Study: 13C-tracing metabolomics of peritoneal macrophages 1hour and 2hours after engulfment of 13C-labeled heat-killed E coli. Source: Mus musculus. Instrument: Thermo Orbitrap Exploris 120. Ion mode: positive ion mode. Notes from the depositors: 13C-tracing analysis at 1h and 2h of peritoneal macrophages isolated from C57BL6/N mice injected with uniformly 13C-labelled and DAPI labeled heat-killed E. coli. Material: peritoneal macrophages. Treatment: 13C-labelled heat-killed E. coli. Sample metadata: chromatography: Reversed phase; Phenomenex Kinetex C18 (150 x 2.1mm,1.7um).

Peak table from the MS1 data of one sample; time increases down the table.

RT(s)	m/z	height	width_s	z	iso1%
187	755.532	1.6e5	2	2	110
187	110.522	6.3e4	11	-	-
187	733.519	3.7e5	2	2	72
187	735.996	2.0e5	2	2	77
188	370.277	1.6e5	3	-	-
188	730.570	5.8e4	2	-	-
188	713.983	3.4e5	2	2	68
188	429.373	5.4e4	4	-	-
188	711.506	5.0e5	2	2	88
188	84.286	6.3e4	25	-	-
188	716.461	5.9e4	2	2	79
189	691.970	4.5e5	2	2	72
189	175.098	1.5e5	4	-	-
189	694.448	1.1e5	2	2	78
189	457.287	7.1e4	2	-	-
189	222.171	6.6e4	3	-	-
189	686.542	6.1e4	2	-	-
189	689.492	6.8e5	2	2	89
189	112.520	1.1e5	2	-	-
189	479.269	6.2e4	2	-	-
190	669.957	6.6e5	2	2	61
190	672.435	9.9e4	2	2	92
190	642.515	8.5e4	1	-	-
190	74.165	6.0e4	1	-	-
191	647.944	7.2e5	2	2	67
191	650.422	1.8e5	2	2	51
191	71.719	6.8e4	2	-	-
191	146.980	1.1e6	71	-	-
191	628.195	3.2e5	2	1	48
191	633.151	1.1e5	2	1	49
191	87.092	7.7e5	2	-	-
191	598.489	1.0e5	2	-	-
192	611.185	2.1e5	11	-	-
192	625.931	1.0e6	2	2	62
192	628.408	1.9e5	2	2	75
192	69.273	9.1e4	2	-	-
192	69.329	5.8e4	2	-	-
193	554.463	1.2e5	2	1	41
193	612.181	1.4e5	11	1	46
193	66.827	1.3e5	2	-	-
193	409.183	9.9e5	2	1	18
193	606.395	2.9e5	2	2	75
193	172.115	2.4e5	2	-	-
193	471.105	1.6e5	2	1	16
193	66.883	7.6e4	2	-	-
193	67.102	7.2e4	2	-	-
193	586.434	6.9e4	2	-	-
193	592.926	6.5e4	2	2	80
193	615.455	5.7e4	2	2	68
193	510.437	1.2e5	2	1	38
193	515.392	7.2e4	2	-	-
193	204.088	5.8e4	3	-	-
194	123.079	4.5e5	5	-	-
194	610.185	4.1e5	11	-	-
194	487.231	1.6e5	3	1	24
194	112.520	1.2e5	3	-	-
194	584.382	3.1e5	2	2	69
194	471.366	1.4e5	2	-	-
194	466.410	1.3e5	2	-	-
194	154.134	1.2e5	5	-	-
194	570.913	7.6e4	2	2	52
194	247.167	7.2e4	4	-	-
194	593.442	6.3e4	2	-	-
195	371.163	5.1e5	11	1	20
195	548.900	8.8e4	2	2	64
195	564.421	5.7e4	3	2	87
195	412.190	5.6e4	6	-	-
195	427.339	9.2e4	2	-	-
195	562.369	3.3e5	2	2	58
195	208.156	1.8e5	4	-	-
195	193.145	1.1e5	9	-	-
195	216.125	9.0e4	4	-	-
195	422.384	8.5e4	2	-	-
195	210.171	8.4e4	5	-	-
195	222.171	8.0e4	8	-	-
195	693.455	7.6e4	2	-	-
195	183.160	6.9e4	7	-	-
195	193.108	6.2e4	2	-	-
195	249.182	6.2e4	10	-	-
195	177.077	5.7e4	3	-	-
195	429.319	5.9e4	3	-	-
196	112.520	1.1e5	1	-	-
196	378.358	7.3e4	2	-	-
196	542.408	5.9e4	3	2	90
196	531.258	1.3e5	3	1	29
196	526.887	9.7e4	2	2	81
196	549.416	7.0e4	2	2	75
196	540.356	3.7e5	2	2	60
196	592.434	5.7e4	2	-	-
197	383.313	6.1e4	3	-	-
197	284.295	5.9e5	2	1	22
197	575.284	8.1e4	3	-	-
197	520.395	6.6e4	3	-	-
197	112.520	1.1e5	8	-	-
197	518.343	3.4e5	2	2	59
198	125.107	1.5e5	2	-	-
198	139.098	8.3e4	3	-	-
198	142.134	7.9e4	4	-	-
198	119.082	7.1e4	7	-	-
198	619.310	5.9e4	3	-	-
198	154.117	5.5e4	18	-	-
198	504.874	9.7e4	2	2	58
198	570.421	7.5e4	2	2	85
198	127.106	5.6e4	12	-	-
198	496.330	3.6e5	3	2	50
198	310.310	2.3e5	2	1	20
198	964.715	1.0e5	2	1	60
198	498.382	5.8e4	2	-	-
198	794.608	5.7e4	1	-	-
199	177.113	2.5e5	20	-	-
199	178.109	2.2e5	21	-	-
199	194.140	2.1e5	6	-	-
199	190.109	1.9e5	4	-	-
199	175.098	1.8e5	4	-	-
199	202.109	1.6e5	2	-	-
199	180.124	1.4e5	5	-	-
199	188.093	1.0e5	9	-	-
199	160.074	9.3e4	9	-	-
199	181.145	2.0e5	9	-	-
199	176.093	1.4e5	4	-	-
199	548.408	1.2e5	2	2	52
199	154.097	9.6e4	18	-	-
199	176.106	9.0e4	5	-	-
199	524.371	8.0e4	13	-	-
199	482.861	7.9e4	2	2	75
199	243.136	5.6e4	6	-	-
199	162.103	5.5e4	35	-	-
199	82.053	1.6e5	82	-	-
199	439.150	9.8e4	12	-	-
199	550.886	5.5e4	2	-	-
200	474.316	3.0e5	2	2	43
200	460.848	6.6e4	1	-	-
200	925.644	6.2e4	2	-	-
200	920.689	2.0e5	2	1	54
200	519.139	1.3e5	5	1	39
200	136.087	3.2e5	12	-	-
200	134.071	8.2e4	3	-	-
200	135.079	6.9e4	9	-	-
200	526.395	1.1e5	2	-	-
200	85.040	7.0e4	9	-	-
200	114.074	6.8e4	14	-	-
200	123.092	6.1e4	9	-	-
200	147.067	5.9e4	4	-	-
200	684.203	5.4e4	14	-	-
201	541.121	4.6e5	6	1	40
201	881.618	1.1e5	2	1	40
201	528.873	7.1e4	3	-	-
201	541.160	6.1e4	5	-	-
201	449.826	4.6e5	2	2	43
201	876.662	3.0e5	2	1	52
201	452.303	1.5e5	2	2	57
201	557.095	7.7e4	5	1	39
201	189.113	8.7e4	21	-	-
201	229.120	7.5e4	6	-	-
201	218.140	7.4e4	4	-	-
201	540.159	2.2e5	5	-	-
201	150.103	1.6e5	20	-	-
201	114.103	1.6e5	1	-	-
201	564.197	1.2e5	6	1	45
201	504.382	1.1e5	2	2	70
201	195.160	6.6e4	12	-	-
201	506.860	6.2e4	2	-	-
202	757.054	5.4e4	10	-	-
202	832.636	3.3e5	2	1	47
202	837.592	1.1e5	2	1	55
203	484.846	6.4e4	2	-	-
203	128.118	9.6e5	1	-	-
203	87.092	8.5e5	1	-	-
203	99.092	2.5e5	2	-	-
203	113.107	2.1e5	2	-	-
203	70.065	1.1e5	1	-	-
203	110.071	9.7e5	2	-	-
203	97.076	9.2e5	5	1	5
203	101.071	7.5e5	1	-	-
203	138.103	3.3e5	2	-	-
203	74.060	2.1e5	10	-	-
203	98.072	1.7e5	5	-	-
203	109.076	1.6e5	17	-	-
203	129.066	1.5e5	6	-	-
203	96.068	1.2e5	6	-	-
203	76.039	8.3e4	11	-	-
203	100.063	6.6e4	9	-	-
203	96.056	6.0e4	14	-	-
204	788.609	4.1e5	3	1	43
204	524.452	7.2e4	4	-	-
204	529.408	6.7e4	4	-	-
204	112.520	1.0e5	2	-	-
205	744.586	4.0e5	2	1	41
205	750.544	9.7e4	14	-	-
205	749.539	9.0e4	2	-	-
205	121.064	6.7e4	7	-	-
206	111.092	6.6e5	8	-	-
206	151.098	4.5e5	14	-	-
206	169.108	1.2e5	2	-	-
206	170.092	8.8e4	6	-	-
206	700.557	4.1e5	2	1	37
206	115.050	1.4e5	12	-	-
206	175.098	1.4e5	3	-	-
206	441.355	2.6e5	2	1	27
206	705.513	9.1e4	2	1	42
207	776.233	6.6e4	3	1	53
207	163.098	7.0e5	29	1	8
207	167.129	3.8e5	6	1	9
207	656.531	3.4e5	2	1	35
207	192.124	2.9e5	21	-	-
207	179.093	2.6e5	16	-	-
207	179.129	2.2e5	7	-	-
207	169.145	2.0e5	13	-	-
207	175.098	1.7e5	4	-	-
207	200.093	1.1e5	11	-	-
207	661.487	8.1e4	2	-	-
207	235.167	7.1e4	2	-	-
208	381.352	5.3e4	4	-	-
208	617.460	8.1e4	2	-	-
209	612.505	2.5e5	2	1	46
209	385.178	2.3e5	16	1	23
209	206.140	1.5e5	6	-	-
209	204.124	1.4e5	12	-	-
209	765.526	1.2e5	11	-	-
209	112.520	1.2e5	6	-	-
210	568.479	2.4e5	2	1	31
210	573.434	6.6e4	2	-	-
210	217.120	1.0e5	6	-	-
211	682.547	6.1e4	2	-	-
211	531.408	1.5e5	6	1	41
211	529.408	9.7e4	2	-	-
211	524.452	1.5e5	2	1	34
212	126.103	9.8e5	2	-	-
212	112.087	6.6e5	3	-	-
212	153.114	6.6e5	11	-	-
212	165.113	4.1e5	14	1	9
212	155.129	2.4e5	3	-	-
212	140.118	2.1e5	8	-	-
212	152.118	1.7e5	13	-	-
212	131.082	1.5e5	2	-	-
212	125.107	1.4e5	2	-	-
212	101.108	1.1e5	2	-	-
212	129.122	5.4e4	4	-	-
212	638.521	6.3e4	2	-	-
212	764.523	2.7e5	14	-	-
212	810.602	1.9e5	12	-	-
212	485.381	1.6e5	2	1	27
212	480.426	1.4e5	2	1	20
213	161.082	3.5e5	20	-	-
213	175.098	1.7e5	4	-	-
213	164.118	8.8e4	20	-	-
213	786.505	7.3e4	17	1	46
213	231.135	7.1e4	18	-	-
213	441.355	1.2e5	2	1	26
213	436.400	1.1e5	2	-	-
213	112.520	9.4e4	2	-	-
213	594.494	5.4e4	2	-	-
214	100.063	5.7e4	3	-	-
214	123.079	6.3e5	4	-	-
214	122.071	5.2e5	4	-	-
214	101.035	5.1e5	2	-	-
214	140.082	4.8e5	4	-	-
214	149.082	3.2e5	25	-	-
214	95.061	2.5e5	6	-	-
214	107.061	2.3e5	2	-	-
214	142.098	1.3e5	3	-	-
214	125.071	1.2e5	4	-	-
214	156.077	7.4e4	4	-	-
214	108.056	5.9e4	20	-	-
215	397.329	6.8e4	2	-	-
215	336.326	8.2e4	3	-	-
215	391.284	6.2e4	2	-	-
215	125.090	2.2e5	2	-	-
215	137.082	1.4e5	2	-	-
215	112.520	1.2e5	2	-	-
215	100.059	7.3e4	6	-	-
215	117.066	5.3e4	14	-	-
215	814.574	1.6e5	2	1	40
215	754.536	9.8e4	2	1	44
215	413.266	6.2e4	2	-	-
215	353.230	5.5e4	4	-	-
215	740.557	5.4e4	3	1	56
216	806.568	8.2e5	2	-	-
216	792.589	3.4e5	2	1	52
216	86.952	2.7e5	2	-	-
216	725.557	2.6e5	3	1	49
216	828.552	2.2e5	2	1	49
216	84.062	2.2e5	2	-	-
216	804.552	2.1e5	2	1	55
216	788.559	1.7e5	2	1	38
216	87.064	1.2e5	2	-	-
216	830.568	1.1e5	2	1	41
216	860.614	1.0e5	2	1	45
216	840.589	9.1e4	2	1	50
216	84.173	8.7e4	2	-	-
216	89.843	7.7e4	2	-	-
216	86.729	7.6e4	2	-	-
216	854.568	6.7e4	2	1	45
216	599.538	6.6e4	9	1	52
216	728.521	5.7e4	1	-	-
216	504.343	5.6e4	3	-	-
216	798.623	5.6e4	2	-	-
216	766.573	4.0e5	2	1	47
216	553.390	3.9e5	8	1	36
216	832.584	3.7e5	2	1	53
216	140.068	2.8e5	2	-	-
216	818.605	2.5e5	2	1	53
216	816.589	1.4e5	2	1	44
216	423.252	1.4e5	2	1	29
216	790.573	9.3e4	2	1	46
216	844.620	8.4e4	2	1	42
216	742.537	6.5e4	2	-	-
216	835.604	6.2e4	2	-	-
216	856.583	6.1e4	2	1	61
217	175.098	1.5e5	4	-	-
217	765.401	6.6e4	2	-	-
218	362.342	1.1e5	2	-	-
218	608.747	6.6e4	3	3	81
218	707.500	6.5e4	5	-	-
218	592.755	6.6e4	2	-	-
218	90.977	1.1e6	25	-	-
218	726.463	1.1e5	8	-	-
219	131.082	1.7e5	2	-	-
219	125.107	1.6e5	4	-	-
219	167.093	1.2e5	9	-	-
219	577.744	1.1e5	3	3	89
219	594.072	9.4e4	2	3	105
219	558.486	6.0e4	4	-	-
219	129.122	5.5e4	4	-	-
219	706.496	1.3e5	6	-	-
219	169.108	2.1e5	1	-	-
219	581.048	7.4e4	3	3	97
220	149.023	1.2e5	2	-	-
220	592.420	1.0e5	3	-	-
220	579.396	1.4e5	3	3	78
220	454.293	1.0e5	2	-	-
220	803.544	1.0e5	2	-	-
220	436.342	6.0e4	2	-	-
220	835.586	5.5e4	2	2	85
220	563.069	1.6e5	2	3	100
220	566.372	1.2e5	2	3	89
221	564.721	2.2e5	2	3	89
221	550.045	2.9e5	3	3	105
221	434.324	1.6e5	2	-	-
221	388.342	1.4e5	2	-	-
221	78.724	1.2e5	3	-	-
221	802.573	1.2e5	10	-	-
221	737.547	9.8e4	3	-	-
221	816.052	9.2e4	2	2	111
221	76.160	9.1e4	7	-	-
221	791.541	8.6e4	12	-	-
221	918.543	8.3e4	4	-	-
221	75.609	8.2e4	5	-	-
221	563.738	7.9e4	2	-	-
221	453.166	7.9e4	7	-	-
221	73.718	5.7e4	5	-	-
221	78.835	5.7e4	2	-	-
221	429.240	5.6e4	2	-	-
221	763.607	4.6e5	2	1	52
221	326.877	3.7e5	4	-	-
221	793.528	3.3e5	2	-	-
221	774.542	1.8e5	8	-	-
221	316.848	1.1e5	4	-	-
221	813.574	1.0e5	2	2	116
221	747.524	7.1e4	4	-	-
221	721.507	7.1e4	4	-	-
221	598.827	6.9e4	2	-	-
221	107.967	5.9e4	6	-	-
221	352.898	3.5e5	3	-	-
221	473.318	2.9e5	2	1	29
221	518.376	2.7e5	2	-	-
221	495.300	2.0e5	2	1	30
221	551.697	1.7e5	2	3	80
221	462.852	1.5e5	3	-	-
221	141.102	1.4e5	5	-	-
221	490.345	1.1e5	2	-	-
221	123.964	1.0e5	4	-	-
221	118.123	1.0e5	3	-	-
221	354.895	1.0e5	3	-	-
221	452.823	8.4e4	2	-	-
221	490.869	7.9e4	2	-	-
221	298.882	7.0e4	3	-	-
222	216.923	1.1e6	3	-	-
222	362.926	9.5e5	3	1	6
222	294.939	8.8e5	3	1	6
222	430.914	8.5e5	3	1	7
222	116.144	8.4e5	3	-	-
222	731.492	5.9e5	3	1	46
222	498.901	4.4e5	2	-	-
222	218.920	3.9e5	3	-	-
222	420.885	3.5e5	3	-	-
222	136.112	3.1e5	9	-	-
222	162.907	2.8e5	5	-	-
222	548.393	2.7e5	2	3	74
222	566.889	2.7e5	2	-	-
222	488.873	2.6e5	2	-	-
222	416.373	2.6e5	2	1	28
222	252.876	2.2e5	4	-	-
222	184.889	2.1e5	4	-	-
222	687.443	2.1e5	8	-	-
222	229.137	1.9e5	8	-	-
222	121.966	1.9e5	4	-	-
222	242.925	1.7e5	2	-	-
222	682.487	1.7e5	6	-	-
222	634.876	1.4e5	2	-	-
